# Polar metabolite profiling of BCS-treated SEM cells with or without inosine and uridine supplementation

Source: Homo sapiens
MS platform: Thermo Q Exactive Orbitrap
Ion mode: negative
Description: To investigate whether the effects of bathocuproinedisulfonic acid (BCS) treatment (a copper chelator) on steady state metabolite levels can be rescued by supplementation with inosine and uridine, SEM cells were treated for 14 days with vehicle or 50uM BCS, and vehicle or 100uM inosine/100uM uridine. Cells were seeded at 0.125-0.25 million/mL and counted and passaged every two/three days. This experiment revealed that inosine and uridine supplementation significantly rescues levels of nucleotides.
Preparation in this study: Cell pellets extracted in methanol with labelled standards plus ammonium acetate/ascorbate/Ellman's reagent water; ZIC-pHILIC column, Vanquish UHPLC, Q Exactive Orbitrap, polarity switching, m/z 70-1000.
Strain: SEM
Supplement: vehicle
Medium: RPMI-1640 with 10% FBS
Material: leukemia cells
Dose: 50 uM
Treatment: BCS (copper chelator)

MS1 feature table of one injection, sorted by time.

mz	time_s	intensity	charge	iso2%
165.020	433	1.9e5	-	-
96.977	433	1.5e5	-	-
322.980	433	1.4e5	-	-
131.000	433	1.4e5	-	-
364.056	433	1.1e5	-	-
143.109	433	1.1e5	-	-
96.009	433	1.1e5	-	-
125.902	433	1.0e5	-	-
343.052	434	6.8e5	1	-
396.971	434	6.2e5	-	-
76.970	434	3.7e5	-	-
184.980	434	2.0e5	-	-
323.026	434	1.5e5	-	-
245.971	434	1.5e5	-	-
353.089	434	1.5e5	-	-
351.002	434	1.4e5	-	-
476.072	434	1.3e5	-	-
112.005	434	1.2e5	-	-
391.089	434	1.1e5	-	-
73.029	436	2.2e5	-	-
162.971	436	1.9e5	-	-
330.021	436	1.6e5	-	-
185.113	436	1.2e5	-	-
193.009	436	1.0e5	-	-
87.007	436	9.9e4	-	-
84.013	436	9.3e4	-	-
295.885	437	2.5e5	-	-
281.051	438	1.1e6	1	-
848.606	438	2.1e5	-	-
198.987	438	1.3e5	-	-
457.190	438	1.2e5	-	-
409.079	438	1.1e5	-	-
71.014	439	1.4e6	-	-
160.026	439	2.3e5	-	-
123.903	439	2.1e5	-	-
307.030	439	1.7e5	-	-
170.995	439	1.2e5	-	-
108.004	439	1.0e5	-	-
161.047	439	9.4e4	-	-
323.043	440	1.2e6	-	-
380.052	440	5.4e5	-	-
350.053	440	2.5e5	-	-
285.025	440	2.1e5	-	-
305.032	441	2.6e5	-	-
100.040	441	2.1e5	-	-
290.088	441	1.2e5	-	-
361.039	441	1.1e5	-	-
395.008	441	1.1e5	-	-
139.995	441	1.1e5	-	-
145.062	443	9.0e5	-	-
352.057	443	4.2e5	-	-
322.047	443	4.2e5	-	-
331.029	443	2.7e5	-	-
405.084	443	1.2e5	-	-
317.032	444	1.7e6	-	-
353.053	444	1.5e6	-	-
289.037	444	1.4e6	1	-
350.042	444	6.3e5	-	-
316.036	444	5.3e5	-	-
288.041	444	4.5e5	-	-
352.041	444	3.3e5	-	-
179.057	444	2.6e5	-	-
220.984	444	1.7e5	-	-
349.022	444	1.4e5	-	-
375.998	445	4.0e5	-	-
333.027	445	3.4e5	-	-
391.069	445	2.9e5	-	-
313.018	445	1.8e5	-	-
100.040	445	1.7e5	-	-
163.082	445	1.5e5	-	-
171.008	446	5.5e5	-	-
302.052	446	1.6e5	-	-
147.034	446	1.4e5	-	-
175.015	446	1.2e5	-	-
318.096	447	3.3e5	-	-
439.090	447	2.1e5	-	-
183.014	447	2.0e5	-	-
256.096	447	1.6e5	-	-
440.085	447	1.3e5	-	-
146.047	447	8.8e4	-	-
130.052	448	9.4e5	-	-
197.809	448	7.3e5	-	-
439.148	448	6.2e5	-	-
382.052	448	3.5e5	-	-
367.033	448	1.5e5	-	-
207.052	448	1.2e5	-	-
195.812	449	6.0e5	-	-
202.974	449	3.8e5	-	-
395.083	449	2.1e5	-	-
348.046	449	2.0e5	-	-
351.074	449	2.0e5	-	-
420.127	449	1.6e5	-	-
230.980	449	1.3e5	-	-
308.099	451	1.2e6	1	-
409.043	451	7.5e5	-	-
145.064	451	5.3e5	-	-
346.046	451	5.0e5	-	-
393.048	451	4.6e5	-	-
421.043	451	3.3e5	-	-
421.079	451	1.9e5	-	-
439.073	451	1.8e5	-	-
546.957	451	1.6e5	-	-
378.036	452	2.6e5	-	-
402.117	452	2.3e5	-	-
344.031	453	6.3e5	-	-
158.995	453	4.9e5	-	-
331.555	453	2.4e5	-	-
373.078	453	2.4e5	-	-
232.984	453	2.0e5	-	-
406.043	453	1.8e5	-	-
144.968	454	1.7e6	-	-
242.080	454	1.1e6	-	-
379.032	454	7.5e5	-	-
144.997	454	6.5e5	-	-
379.069	454	4.9e5	-	-
145.030	454	4.3e5	-	-
515.088	454	2.8e5	-	-
299.022	454	2.7e5	-	-
405.067	454	2.6e5	-	-
214.013	454	2.5e5	-	-
292.072	455	1.2e6	-	-
132.869	455	8.9e5	-	-
145.002	455	8.7e5	-	-
319.031	455	7.9e5	-	-
181.995	455	4.0e5	-	-
305.015	455	3.4e5	-	-
346.031	455	2.6e5	-	-
134.047	455	2.5e5	-	-
145.027	456	1.5e6	-	-
145.034	456	7.4e5	-	-
395.064	456	4.9e5	-	-
222.992	456	4.9e5	-	-
117.009	456	3.5e5	-	-
361.022	456	2.4e5	-	-
329.032	458	9.8e5	-	-
219.051	458	9.6e5	-	-
318.051	458	6.4e5	-	-
335.026	458	3.2e5	-	-
328.036	458	2.9e5	-	-
392.036	459	6.3e5	-	-
294.069	459	4.4e5	-	-
423.058	459	3.5e5	-	-
117.021	460	1.1e6	-	-
196.987	460	9.5e5	-	-
134.866	460	5.3e5	-	-
123.063	460	4.5e5	-	-
371.047	460	4.3e5	-	-
187.026	460	4.0e5	-	-
291.072	460	3.8e5	-	-
199.026	460	3.1e5	-	-
246.057	460	2.9e5	-	-
390.036	461	1.0e6	-	-
247.046	461	9.8e5	-	-
369.084	461	9.6e5	-	-
217.036	461	6.2e5	-	-
324.065	461	6.2e5	-	-
332.075	461	6.0e5	-	-
193.025	461	5.8e5	-	-
86.001	461	5.2e5	-	-
209.990	461	4.9e5	-	-
183.007	461	4.7e5	-	-
201.018	461	4.5e5	-	-
72.993	461	4.4e5	-	-
246.026	461	3.2e5	-	-
145.004	462	1.2e6	-	-
145.025	462	1.1e6	-	-
334.076	462	9.4e5	-	-
305.051	462	7.7e5	-	-
145.027	462	7.6e5	-	-
124.989	462	7.1e5	-	-
380.064	462	5.4e5	-	-
175.043	462	5.3e5	-	-
586.992	462	4.9e5	-	-
160.993	462	4.8e5	-	-
145.034	462	4.8e5	-	-
293.051	462	3.5e5	-	-
245.007	462	3.0e5	-	-
336.062	463	1.4e6	-	-
118.052	463	1.3e6	-	-
391.088	463	1.2e6	-	-
244.023	463	1.0e6	-	-
94.925	463	8.0e5	-	-
275.041	463	7.9e5	-	-
396.971	463	7.5e5	-	-
215.056	463	7.2e5	-	-
233.067	463	7.2e5	-	-
231.063	463	5.7e5	-	-
201.041	463	5.1e5	-	-
88.012	463	4.7e5	-	-
175.002	463	4.6e5	-	-
272.089	463	4.3e5	-	-
262.065	463	4.0e5	-	-
116.984	463	2.7e5	-	-
104.007	463	2.3e5	-	-
137.026	463	2.1e5	-	-
96.922	463	2.1e5	-	-
357.068	464	1.7e6	1	-
125.026	464	7.9e5	-	-
269.014	464	6.3e5	-	-
401.057	464	5.5e5	-	-
